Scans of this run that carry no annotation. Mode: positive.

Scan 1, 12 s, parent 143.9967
72.0822,4  84.0813,37  84.9598,100  86.0977,7  86.9925,4  102.9696,11

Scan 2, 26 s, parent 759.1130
121.0644,35  138.0913,15  176.0662,7  476.2020,3  622.0311,100  623.0354,13

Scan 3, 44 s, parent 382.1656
84.9589,12  138.0225,6  156.0334,9  174.0422,5  184.0280,100  185.0331,9  202.0382,91  203.0396,7  220.0494,38  283.0942,9

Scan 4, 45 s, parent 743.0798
122.0584,15  622.0280,3  644.0104,100  645.0168,15  705.9838,5

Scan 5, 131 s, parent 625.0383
477.9892,5  540.0074,10  558.0164,3  622.0287,100  623.0315,18

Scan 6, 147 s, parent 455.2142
116.0677,7  166.0491,4  179.0837,3  195.0757,77  196.0800,7  213.0866,4  223.0709,100  224.0745,18  294.1447,12  322.1388,5

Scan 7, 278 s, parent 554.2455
148.0037,2  395.2573,1  500.2173,2  501.2116,1  502.2614,2  518.2208,2  520.2674,1  536.2351,11  537.2393,3  554.2457,100

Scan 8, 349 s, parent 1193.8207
413.2665,100  414.2701,26  415.2732,4  431.2767,3  803.5426,13  804.5462,7

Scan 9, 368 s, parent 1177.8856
339.2689,6  355.2635,3  357.2791,100  358.2826,27  359.2860,3  373.2742,5  375.2894,17  376.2930,5  785.5917,11  786.5953,6

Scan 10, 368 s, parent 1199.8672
413.2665,100  414.2698,32  415.2817,90  416.2849,22  417.2883,3  433.2926,13  807.5745,12  808.5774,6

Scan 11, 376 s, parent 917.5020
917.4923,100

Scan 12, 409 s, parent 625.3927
393.9685,3  477.9903,4  540.0060,11  558.0191,4  622.0290,100  623.0317,26  625.3926,21

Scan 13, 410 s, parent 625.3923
455.9859,3  475.9950,3  477.9902,4  540.0068,12  558.0186,3  622.0286,100  623.0322,24  625.3934,6

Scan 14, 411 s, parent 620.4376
331.9531,12  393.9714,27  413.9789,15  415.9737,15  455.9884,20  475.9937,29  477.9892,39  540.0063,100  541.0104,13  558.0170,40

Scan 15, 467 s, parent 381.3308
111.0374,14  127.0325,7  129.0485,23  145.0428,29  303.1866,7  347.2864,9  363.3208,12  364.3210,5  365.2954,8  381.3291,100

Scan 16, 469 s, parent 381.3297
95.0064,3  111.0381,12  127.0315,10  129.0468,25  145.0424,20  345.2730,4  363.3230,19  364.3265,8  365.3022,9  381.3314,100

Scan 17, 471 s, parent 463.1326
207.0318,33  223.0638,68  224.0649,25  225.0420,87  226.0450,21  266.9997,18  281.0503,55  283.0413,19  299.0607,100  300.0630,26

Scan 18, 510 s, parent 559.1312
223.0625,4  224.0641,3  225.0610,4  227.0449,4  301.0611,4  355.0718,3  356.0718,4  357.0695,8  358.0639,3  559.1305,100

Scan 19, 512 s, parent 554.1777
199.1330,18  223.0636,35  225.0425,29  281.0515,19  299.0618,29  311.2943,21  355.0669,56  550.6281,34  551.6307,100  552.6334,24

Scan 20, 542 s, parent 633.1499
223.0627,7  283.2678,3  287.0045,4  299.0648,5  311.2942,5  355.0701,4  356.0718,6  357.0685,16  358.0646,3  633.1501,100

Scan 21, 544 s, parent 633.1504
223.0627,3  225.0588,5  285.0074,3  287.0096,5  299.0626,4  355.0676,7  356.0725,4  357.0682,15  373.1020,4  633.1499,100

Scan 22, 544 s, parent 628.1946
223.0625,37  225.0432,23  266.9996,20  281.0519,20  285.0093,31  299.0623,36  355.0693,100  356.0686,34  359.0296,19  371.0995,26

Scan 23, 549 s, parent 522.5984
521.3019,5  522.2563,5  522.5973,100

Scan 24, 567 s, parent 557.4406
184.8873,7  189.0707,4  282.2776,7  557.4396,100

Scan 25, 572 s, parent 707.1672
223.0660,4  224.0624,3  301.0611,4  355.0703,6  356.0681,4  357.0715,10  361.0296,3  373.0966,4  431.0873,3  707.1686,100

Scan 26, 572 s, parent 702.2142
223.0622,36  281.0502,16  285.0099,26  299.0606,32  341.0193,16  355.0689,100  356.0682,30  359.0305,37  371.0996,20  429.0880,19

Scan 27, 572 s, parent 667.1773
221.0845,26  239.0946,31  285.0081,28  311.2951,96  341.0184,64  355.0726,32  359.0274,100  360.0288,28  361.0271,23  429.0880,32

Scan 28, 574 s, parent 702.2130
223.0646,51  281.0495,31  299.0633,71  341.0173,31  355.0679,100  356.0703,31  357.0654,30  359.0266,38  371.1011,30  429.0881,27

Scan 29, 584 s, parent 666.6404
147.0659,5  283.2650,7  284.8170,13  309.2744,16  311.2939,100  312.2989,34  666.6328,27

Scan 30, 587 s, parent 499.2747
115.9617,5  162.9066,7  497.2762,6  497.3788,19  499.2728,100

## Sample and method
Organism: Acinonyx jubatus
Acquired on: maXis
Preparation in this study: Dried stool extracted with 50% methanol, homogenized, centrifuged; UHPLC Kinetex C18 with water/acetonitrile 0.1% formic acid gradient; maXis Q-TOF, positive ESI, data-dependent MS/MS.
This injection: time: day 3 of diet change; health: healthy; material: feces
Study: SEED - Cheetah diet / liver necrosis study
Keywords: cheetah, liver, diet, food, fecal
